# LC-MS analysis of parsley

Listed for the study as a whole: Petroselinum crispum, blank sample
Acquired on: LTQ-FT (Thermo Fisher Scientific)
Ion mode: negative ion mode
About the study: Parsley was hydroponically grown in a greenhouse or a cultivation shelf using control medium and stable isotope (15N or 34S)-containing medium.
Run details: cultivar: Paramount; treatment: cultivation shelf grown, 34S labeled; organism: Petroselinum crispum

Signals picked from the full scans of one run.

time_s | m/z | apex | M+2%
6238 | 607.2565 | 2.7e4 | -
6243 | 697.4075 | 4.2e4 | 6
6248 | 1078.7684 | 7.0e4 | 41
6248 | 794.4784 | 5.7e4 | 29
6248 | 520.2166 | 2.6e4 | -
6248 | 854.4897 | 2.3e4 | -
6261 | 907.5447 | 6.7e4 | 17
6264 | 1078.7692 | 7.1e4 | 43
6264 | 794.4788 | 5.4e4 | 37
6264 | 520.2167 | 3.5e4 | -
6266 | 1037.5102 | 9.1e4 | 14
6266 | 1021.5358 | 7.0e4 | 16
6269 | 1027.4815 | 2.5e4 | 33
6279 | 327.2906 | 7.3e4 | -
6291 | 677.5500 | 2.2e4 | -
6296 | 753.4356 | 9.2e4 | 28
6296 | 265.1480 | 8.5e4 | -
6296 | 794.4775 | 7.5e4 | -
6296 | 1078.7694 | 5.9e4 | -
6296 | 520.2166 | 2.9e4 | -
6299 | 811.5215 | 2.2e4 | -
